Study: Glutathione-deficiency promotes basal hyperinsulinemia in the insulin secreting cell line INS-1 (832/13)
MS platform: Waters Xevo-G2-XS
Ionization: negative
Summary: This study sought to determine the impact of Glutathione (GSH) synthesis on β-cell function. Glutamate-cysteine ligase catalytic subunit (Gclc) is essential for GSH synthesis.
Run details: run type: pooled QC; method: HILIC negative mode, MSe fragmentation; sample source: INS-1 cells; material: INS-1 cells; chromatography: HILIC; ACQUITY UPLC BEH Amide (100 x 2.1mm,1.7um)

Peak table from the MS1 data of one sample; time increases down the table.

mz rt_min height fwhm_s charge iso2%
286.910 8.49 4.9e3 14 - -
202.026 8.49 2.8e3 83 - -
215.072 8.49 2.6e3 51 - -
335.078 8.49 2.3e3 18 - -
237.090 8.53 5.5e4 93 1 -
442.146 8.53 2.8e3 14 - -
85.028 8.53 2.3e3 9 - -
130.087 8.54 3.8e4 4 - -
156.011 8.57 4.8e3 38 - -
200.055 8.57 2.2e3 90 - -
431.145 8.61 4.9e3 6 - -
158.080 8.61 2.5e3 49 - -
256.233 8.61 2.4e3 4 - -
217.082 8.62 7.6e3 22 - -
146.044 8.62 5.2e3 65 - -
573.224 8.62 2.8e3 59 - -
315.133 8.62 2.4e3 7 - -
399.122 8.64 2.4e3 31 - -
342.119 8.64 2.2e3 46 - -
449.158 8.66 8.8e3 83 - -
451.172 8.66 3.7e3 73 1 -
180.066 8.66 3.2e3 63 - -
469.203 8.67 8.1e3 52 - -
309.102 8.67 7.4e3 64 - -
154.061 8.67 4.7e3 44 - -
244.961 8.67 4.2e3 21 - -
218.067 8.67 3.5e3 22 - -
316.117 8.67 3.3e3 11 - -
116.070 8.67 3.3e3 97 - -
176.056 8.67 3.1e3 80 - -
380.138 8.67 3.1e3 85 - -
335.083 8.67 2.6e3 10 - -
310.100 8.67 2.6e3 81 - -
190.071 8.69 5.7e3 91 - -
203.103 8.69 4.3e3 63 - -
450.156 8.69 3.1e3 45 - -
188.091 8.69 2.4e3 17 - -
522.211 8.69 2.4e3 73 - -
236.092 8.69 2.2e3 33 - -
280.105 8.71 1.4e4 12 1 -
266.087 8.71 5.8e3 21 - -
431.149 8.71 5.4e3 58 1 23
398.122 8.73 9.6e3 46 - -
273.892 8.73 6.1e3 27 - -
496.158 8.73 4.2e3 18 - -
164.071 8.73 3.8e3 60 - -
442.140 8.74 4.8e3 26 1 -
316.112 8.74 3.4e3 6 - -
567.197 8.74 3.3e3 62 1 -
540.187 8.76 3.8e3 26 - -
496.163 8.76 3.8e3 30 1 -
280.101 8.78 1.4e4 27 - -
286.910 8.78 7.0e3 7 - -
118.049 8.78 3.6e3 62 - -
513.179 8.78 2.7e3 64 - -
363.111 8.78 2.5e3 53 - -
335.078 8.78 2.4e3 9 - -
683.267 8.81 7.9e3 8 1 15
256.962 8.83 1.2e4 10 - -
268.128 8.83 2.2e3 18 - -
470.155 8.86 2.2e3 51 - -
195.050 8.90 3.6e3 100 - -
242.101 8.90 2.4e3 20 - -
257.957 8.91 2.5e3 4 - -
239.090 8.93 2.4e3 13 - -
266.084 8.95 4.6e3 5 - -
256.237 8.95 2.8e3 25 - -
373.104 8.95 2.5e3 27 - -
364.887 8.95 2.4e3 14 - -
496.155 8.97 3.2e3 6 - -
399.117 8.97 2.3e3 9 - -
198.993 8.98 4.5e3 18 - -
217.001 9.00 5.5e3 10 - -
221.028 9.02 7.1e3 12 - -
335.083 9.02 2.6e3 10 - -
240.873 9.02 2.6e3 8 - -
130.088 9.04 3.5e4 4 - -
136.937 9.04 9.2e3 4 - -
182.009 9.05 2.4e3 94 - -
280.101 9.11 1.1e4 13 - -
255.880 9.11 3.5e3 37 - -
198.991 9.13 5.5e3 42 - -
425.120 9.13 5.0e3 14 - -
315.937 9.13 3.3e3 59 - -
268.128 9.13 2.3e3 22 - -
222.034 9.15 2.5e3 32 - -
178.982 9.17 6.3e3 74 - -
276.876 9.17 2.8e3 11 - -
399.120 9.17 2.5e3 26 - -
235.916 9.17 2.3e3 8 - -
292.136 9.18 2.4e3 14 - -
156.943 9.20 6.9e3 68 - -
217.004 9.20 5.5e3 10 - -
540.188 9.22 3.5e3 22 - -
166.983 9.23 7.5e3 79 1 -
265.149 9.23 7.4e3 9 - -
328.959 9.23 2.8e3 55 - -
252.924 9.25 2.9e3 23 - -
221.028 9.27 7.7e3 14 - -
352.856 9.27 5.3e3 23 - -
